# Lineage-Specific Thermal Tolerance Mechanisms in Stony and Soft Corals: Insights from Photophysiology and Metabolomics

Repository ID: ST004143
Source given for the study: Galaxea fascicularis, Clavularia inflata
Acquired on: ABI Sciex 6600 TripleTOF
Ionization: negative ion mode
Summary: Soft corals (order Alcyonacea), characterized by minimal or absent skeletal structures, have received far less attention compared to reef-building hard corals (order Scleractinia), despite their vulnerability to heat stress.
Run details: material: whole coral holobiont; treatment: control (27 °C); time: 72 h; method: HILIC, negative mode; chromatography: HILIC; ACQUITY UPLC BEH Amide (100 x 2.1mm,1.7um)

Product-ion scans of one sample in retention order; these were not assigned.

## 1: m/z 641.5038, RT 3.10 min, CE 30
| m/z | rel. int. |
|---|---|
| 124.0169 | 13 |
| 255.2330 | 7 |
| 480.3089 | 13 |
| 641.5042 | 999 |

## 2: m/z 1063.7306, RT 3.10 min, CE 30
| m/z | rel. int. |
|---|---|
| 255.2282 | 28 |
| 480.2970 | 100 |
| 480.3166 | 177 |
| 494.3535 | 101 |
| 554.3464 | 999 |
| 556.3578 | 25 |
| 568.3989 | 579 |
| 641.4836 | 84 |
| 641.5038 | 329 |
| 641.5583 | 35 |
| 989.6695 | 66 |

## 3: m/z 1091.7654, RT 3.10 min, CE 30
| m/z | rel. int. |
|---|---|
| 494.3486 | 75 |
| 494.3626 | 84 |
| 494.3721 | 56 |
| 508.3306 | 322 |
| 522.3933 | 77 |
| 554.3372 | 148 |
| 568.3885 | 511 |
| 568.4097 | 100 |
| 581.3480 | 20 |
| 581.3903 | 40 |
| 582.3508 | 61 |
| 582.3784 | 999 |
| 596.4456 | 103 |
| 641.5090 | 64 |
| 1017.6894 | 161 |
| 1017.7408 | 27 |
| 1091.7590 | 291 |

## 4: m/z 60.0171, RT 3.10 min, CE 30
| m/z | rel. int. |
|---|---|
| 60.0171 | 999 |

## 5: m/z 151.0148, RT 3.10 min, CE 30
| m/z | rel. int. |
|---|---|
| 59.0116 | 999 |

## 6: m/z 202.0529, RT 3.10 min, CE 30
| m/z | rel. int. |
|---|---|
| 59.0138 | 999 |
| 60.0175 | 47 |
| 158.0355 | 40 |

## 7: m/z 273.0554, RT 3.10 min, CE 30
| m/z | rel. int. |
|---|---|
| 61.9916 | 41 |
| 69.0328 | 57 |
| 92.0479 | 247 |
| 94.0658 | 142 |
| 108.0258 | 36 |
| 108.0431 | 62 |
| 110.0642 | 36 |
| 120.0406 | 56 |
| 120.0518 | 56 |
| 122.0635 | 104 |
| 138.0535 | 999 |
| 150.0571 | 400 |
| 154.0520 | 149 |
| 156.0650 | 118 |
| 168.0675 | 189 |
| 200.0507 | 182 |

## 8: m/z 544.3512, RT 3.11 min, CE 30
| m/z | rel. int. |
|---|---|
| 494.3607 | 999 |

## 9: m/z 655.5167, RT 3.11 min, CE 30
| m/z | rel. int. |
|---|---|
| 124.0165 | 10 |
| 160.0242 | 27 |
| 494.3530 | 26 |
| 655.5165 | 999 |

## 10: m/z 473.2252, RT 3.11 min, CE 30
| m/z | rel. int. |
|---|---|
| 127.0130 | 107 |
| 155.0855 | 177 |
| 172.1093 | 155 |
| 173.0563 | 140 |
| 183.0771 | 32 |
| 186.1229 | 129 |
| 197.0949 | 265 |
| 199.0699 | 217 |
| 294.1569 | 203 |
| 309.1831 | 125 |
| 355.1549 | 89 |
| 365.1400 | 271 |
| 369.1732 | 999 |
| 385.2169 | 139 |
| 397.1667 | 94 |
| 397.1862 | 377 |
| 413.1919 | 288 |
| 429.1980 | 294 |
| 443.2264 | 100 |

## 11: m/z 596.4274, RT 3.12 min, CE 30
| m/z | rel. int. |
|---|---|
| 520.3691 | 27 |
| 522.3928 | 999 |

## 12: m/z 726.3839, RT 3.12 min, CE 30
| m/z | rel. int. |
|---|---|
| 217.0029 | 999 |

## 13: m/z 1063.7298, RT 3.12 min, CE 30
| m/z | rel. int. |
|---|---|
| 480.3077 | 218 |
| 494.3580 | 164 |
| 554.3453 | 999 |
| 568.3988 | 567 |
| 989.6682 | 27 |
| 989.7059 | 26 |
| 1063.7386 | 67 |

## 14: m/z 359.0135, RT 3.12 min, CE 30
| m/z | rel. int. |
|---|---|
| 59.0130 | 322 |
| 156.9828 | 124 |
| 157.0407 | 78 |
| 161.0162 | 53 |
| 173.0123 | 384 |
| 201.0249 | 118 |
| 217.0029 | 999 |

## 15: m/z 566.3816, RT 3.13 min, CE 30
| m/z | rel. int. |
|---|---|
| 480.3136 | 42 |
| 492.3461 | 999 |

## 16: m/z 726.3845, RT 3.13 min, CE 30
| m/z | rel. int. |
|---|---|
| 217.0017 | 742 |
| 494.3593 | 999 |

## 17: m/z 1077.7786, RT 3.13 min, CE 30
| m/z | rel. int. |
|---|---|
| 494.3611 | 235 |
| 568.4001 | 999 |
| 1003.7642 | 39 |
| 1077.7874 | 68 |

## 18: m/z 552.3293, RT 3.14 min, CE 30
| m/z | rel. int. |
|---|---|
| 59.0153 | 40 |
| 71.0128 | 22 |
| 125.0026 | 44 |
| 168.0557 | 27 |
| 224.0625 | 54 |
| 253.2153 | 644 |
| 466.3158 | 73 |
| 466.3420 | 67 |
| 478.2948 | 999 |
| 478.3231 | 225 |
| 492.3469 | 253 |
| 494.3426 | 58 |
| 494.3563 | 46 |
| 495.3644 | 202 |
| 508.3908 | 88 |

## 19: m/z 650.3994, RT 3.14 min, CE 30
| m/z | rel. int. |
|---|---|
| 59.0151 | 83 |
| 141.0175 | 999 |
| 421.2750 | 63 |
| 480.3027 | 74 |
| 494.3412 | 68 |
| 494.3669 | 150 |
| 531.2852 | 71 |
| 576.3250 | 88 |
| 576.3523 | 354 |
| 590.3057 | 75 |

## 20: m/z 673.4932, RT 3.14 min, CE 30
| m/z | rel. int. |
|---|---|
| 140.0110 | 17 |
| 671.3522 | 6 |
| 673.4951 | 999 |

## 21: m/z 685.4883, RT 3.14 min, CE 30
| m/z | rel. int. |
|---|---|
| 140.0086 | 27 |
| 203.0256 | 68 |
| 204.0194 | 21 |
| 550.3099 | 47 |
| 641.3824 | 38 |
| 641.4125 | 63 |
| 673.4927 | 813 |
| 673.5497 | 26 |
| 685.4944 | 999 |

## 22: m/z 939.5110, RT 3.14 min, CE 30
| m/z | rel. int. |
|---|---|
| 615.3044 | 31 |
| 863.4356 | 38 |
| 881.4694 | 872 |
| 903.4769 | 21 |
| 903.5051 | 64 |
| 921.5021 | 999 |
| 939.5172 | 517 |

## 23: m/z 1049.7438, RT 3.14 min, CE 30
| m/z | rel. int. |
|---|---|
| 466.3319 | 217 |
| 480.3059 | 173 |
| 494.3617 | 250 |
| 540.3646 | 743 |
| 542.3612 | 20 |
| 554.3482 | 623 |
| 568.3964 | 999 |
| 881.4792 | 24 |
| 975.7180 | 81 |
| 1049.7540 | 51 |

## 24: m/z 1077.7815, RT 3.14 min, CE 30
| m/z | rel. int. |
|---|---|
| 494.3434 | 29 |
| 494.3622 | 179 |
| 540.3685 | 41 |
| 566.3776 | 22 |
| 568.3967 | 999 |
| 1003.7539 | 23 |
| 1077.7842 | 103 |

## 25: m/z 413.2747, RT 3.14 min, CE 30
| m/z | rel. int. |
|---|---|
| 59.0164 | 9 |
| 73.0391 | 10 |
| 116.0685 | 76 |
| 116.0741 | 76 |
| 129.1072 | 27 |
| 130.0876 | 234 |
| 143.1179 | 84 |
| 153.0585 | 72 |
| 187.1111 | 16 |
| 199.1738 | 17 |
| 256.1986 | 56 |
| 298.2517 | 61 |
| 369.2879 | 135 |
| 413.2726 | 999 |

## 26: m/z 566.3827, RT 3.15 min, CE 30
| m/z | rel. int. |
|---|---|
| 492.3466 | 999 |

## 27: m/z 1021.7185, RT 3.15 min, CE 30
| m/z | rel. int. |
|---|---|
| 466.3293 | 399 |
| 540.3689 | 999 |
| 947.6724 | 30 |
| 947.7074 | 27 |

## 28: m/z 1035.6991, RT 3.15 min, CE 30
| m/z | rel. int. |
|---|---|
| 466.3257 | 126 |
| 480.3058 | 273 |
| 540.3676 | 579 |
| 554.3456 | 999 |
| 961.6813 | 42 |
| 1035.7133 | 25 |

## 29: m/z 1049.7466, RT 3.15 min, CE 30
| m/z | rel. int. |
|---|---|
| 466.3286 | 243 |
| 467.3582 | 22 |
| 480.3090 | 78 |
| 494.3568 | 278 |
| 540.3661 | 940 |
| 541.3653 | 24 |
| 554.3423 | 197 |
| 567.3716 | 26 |
| 568.3986 | 999 |
| 975.7125 | 89 |
| 1049.7484 | 86 |

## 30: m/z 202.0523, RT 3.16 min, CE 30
| m/z | rel. int. |
|---|---|
| 59.0139 | 999 |
| 60.0180 | 94 |
| 124.0176 | 21 |

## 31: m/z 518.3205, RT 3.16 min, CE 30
| m/z | rel. int. |
|---|---|
| 436.2709 | 29 |
| 466.3253 | 999 |
| 468.3181 | 30 |
| 468.3469 | 97 |
| 492.3435 | 41 |

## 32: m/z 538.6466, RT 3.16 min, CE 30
| m/z | rel. int. |
|---|---|
| 462.8441 | 32 |
| 464.3173 | 999 |

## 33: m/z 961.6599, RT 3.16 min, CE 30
| m/z | rel. int. |
|---|---|
| 283.2603 | 24 |
| 466.3287 | 84 |
| 480.3067 | 999 |
| 961.6641 | 195 |

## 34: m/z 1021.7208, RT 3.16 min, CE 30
| m/z | rel. int. |
|---|---|
| 466.3271 | 362 |
| 540.3653 | 999 |

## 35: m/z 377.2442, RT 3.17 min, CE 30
| m/z | rel. int. |
|---|---|
| 78.9580 | 57 |
| 216.9959 | 32 |
| 219.0031 | 11 |
| 377.2402 | 999 |

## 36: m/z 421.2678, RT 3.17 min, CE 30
| m/z | rel. int. |
|---|---|
| 78.9586 | 159 |
| 328.1961 | 72 |
| 358.1945 | 150 |
| 377.2436 | 868 |
| 421.2651 | 999 |

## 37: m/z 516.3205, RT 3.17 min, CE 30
| m/z | rel. int. |
|---|---|
| 466.3304 | 999 |

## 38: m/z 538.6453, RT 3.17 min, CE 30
| m/z | rel. int. |
|---|---|
| 375.2352 | 24 |
| 464.3119 | 999 |
| 465.3215 | 34 |
| 466.3189 | 36 |

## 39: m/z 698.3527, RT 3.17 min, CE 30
| m/z | rel. int. |
|---|---|
| 217.0027 | 999 |

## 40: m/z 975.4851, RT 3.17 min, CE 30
| m/z | rel. int. |
|---|---|
| 466.3298 | 16 |
| 480.3085 | 13 |
| 494.3545 | 20 |
| 881.4644 | 18 |
| 921.4977 | 36 |
| 921.5488 | 6 |
| 939.5016 | 28 |
| 939.5287 | 9 |
| 939.5518 | 5 |
| 975.4895 | 999 |

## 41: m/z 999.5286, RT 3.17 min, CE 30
| m/z | rel. int. |
|---|---|
| 466.3218 | 25 |
| 518.3209 | 54 |
| 881.4423 | 95 |
| 881.4789 | 241 |
| 903.4921 | 61 |
| 921.4949 | 667 |
| 921.6161 | 21 |
| 939.5123 | 999 |

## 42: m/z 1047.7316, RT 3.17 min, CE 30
| m/z | rel. int. |
|---|---|
| 466.3259 | 245 |
| 492.3397 | 209 |
| 492.3568 | 29 |
| 540.3585 | 999 |
| 566.3783 | 840 |
| 881.4825 | 116 |
| 921.5152 | 30 |
| 939.5157 | 318 |
| 1047.7395 | 84 |

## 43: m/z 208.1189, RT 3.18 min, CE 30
| m/z | rel. int. |
|---|---|
| 59.0166 | 999 |

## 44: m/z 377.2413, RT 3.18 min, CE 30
| m/z | rel. int. |
|---|---|
| 59.0121 | 34 |
| 61.9885 | 21 |
| 78.9611 | 70 |
| 377.2446 | 999 |

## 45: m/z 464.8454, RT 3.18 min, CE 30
| m/z | rel. int. |
|---|---|
| 78.9603 | 331 |
| 140.0107 | 999 |
| 196.0382 | 329 |
| 267.2734 | 135 |
| 397.1894 | 220 |
| 403.2392 | 194 |
| 403.2644 | 971 |
| 404.2464 | 250 |
| 404.2715 | 778 |
| 421.2870 | 170 |
| 429.1927 | 172 |
| 429.2770 | 172 |
| 462.8298 | 178 |

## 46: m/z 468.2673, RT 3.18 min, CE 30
| m/z | rel. int. |
|---|---|
| 78.9587 | 56 |
| 140.0104 | 76 |
| 168.0439 | 32 |
| 214.0467 | 28 |
| 253.2213 | 50 |
| 379.2523 | 48 |
| 405.2790 | 85 |
| 406.2747 | 52 |
| 407.2820 | 135 |
| 466.3340 | 999 |

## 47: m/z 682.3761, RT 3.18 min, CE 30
| m/z | rel. int. |
|---|---|
| 201.0245 | 999 |
| 503.2562 | 26 |
| 548.3206 | 114 |

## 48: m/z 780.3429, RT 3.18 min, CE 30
| m/z | rel. int. |
|---|---|
| 201.0251 | 94 |
| 217.0028 | 336 |
| 299.0043 | 140 |
| 377.2483 | 29 |
| 535.2189 | 77 |
| 535.2402 | 281 |
| 548.3141 | 34 |
| 706.3097 | 999 |
| 706.3583 | 39 |

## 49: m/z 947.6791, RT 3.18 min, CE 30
| m/z | rel. int. |
|---|---|
| 466.3293 | 999 |
| 947.6832 | 355 |

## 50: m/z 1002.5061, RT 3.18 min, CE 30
| m/z | rel. int. |
|---|---|
| 61.9890 | 41 |
| 466.3294 | 58 |
| 884.4970 | 45 |
| 924.4849 | 8 |
| 924.5168 | 31 |
| 939.4745 | 15 |
| 941.5101 | 15 |
| 942.5430 | 46 |
| 947.6596 | 28 |
| 1002.5098 | 999 |

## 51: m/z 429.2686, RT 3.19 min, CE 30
| m/z | rel. int. |
|---|---|
| 59.0164 | 73 |
| 115.0919 | 85 |
| 116.0692 | 34 |
| 129.1039 | 145 |
| 130.0908 | 218 |
| 183.0734 | 129 |
| 187.1093 | 348 |
| 355.2729 | 60 |
| 385.2456 | 999 |
| 385.2537 | 281 |
| 399.2566 | 699 |
| 399.2821 | 159 |

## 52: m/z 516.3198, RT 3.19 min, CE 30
| m/z | rel. int. |
|---|---|
| 464.3155 | 29 |
| 466.3304 | 999 |

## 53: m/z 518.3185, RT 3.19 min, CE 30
| m/z | rel. int. |
|---|---|
| 377.2468 | 20 |
| 466.3272 | 999 |
| 468.3394 | 102 |

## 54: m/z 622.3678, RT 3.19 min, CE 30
| m/z | rel. int. |
|---|---|
| 59.0144 | 67 |
| 141.0162 | 999 |
| 466.3336 | 101 |
| 477.2412 | 40 |
| 480.3382 | 24 |
| 503.2565 | 102 |
| 548.3176 | 456 |
| 548.3694 | 22 |
| 562.2823 | 98 |

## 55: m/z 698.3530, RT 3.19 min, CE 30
| m/z | rel. int. |
|---|---|
| 217.0027 | 999 |

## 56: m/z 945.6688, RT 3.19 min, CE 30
| m/z | rel. int. |
|---|---|
| 464.3149 | 999 |
| 945.6676 | 244 |

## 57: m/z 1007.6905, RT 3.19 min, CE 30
| m/z | rel. int. |
|---|---|
| 464.3042 | 143 |
| 464.3246 | 119 |
| 466.3006 | 24 |
| 466.3272 | 381 |
| 526.3487 | 999 |
| 540.3703 | 269 |
| 947.6819 | 271 |

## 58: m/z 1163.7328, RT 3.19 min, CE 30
| m/z | rel. int. |
|---|---|
| 201.0241 | 60 |
| 503.2699 | 30 |
| 526.3516 | 78 |
| 548.3250 | 75 |
| 622.3622 | 59 |
| 682.3745 | 155 |
| 969.6736 | 53 |
| 984.6070 | 117 |
| 1043.5012 | 44 |
| 1043.6954 | 875 |
| 1043.7917 | 77 |
| 1103.7252 | 999 |
| 1103.8744 | 22 |

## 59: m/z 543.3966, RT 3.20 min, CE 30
| m/z | rel. int. |
|---|---|
| 61.9886 | 248 |
| 125.0008 | 66 |
| 395.2568 | 77 |
| 396.2617 | 292 |
| 422.2747 | 158 |
| 466.3249 | 93 |
| 467.3323 | 181 |
| 467.8521 | 23 |
| 468.3305 | 236 |
| 469.3379 | 999 |
| 481.3466 | 270 |

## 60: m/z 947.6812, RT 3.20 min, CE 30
| m/z | rel. int. |
|---|---|
| 466.3303 | 999 |
| 947.6873 | 352 |
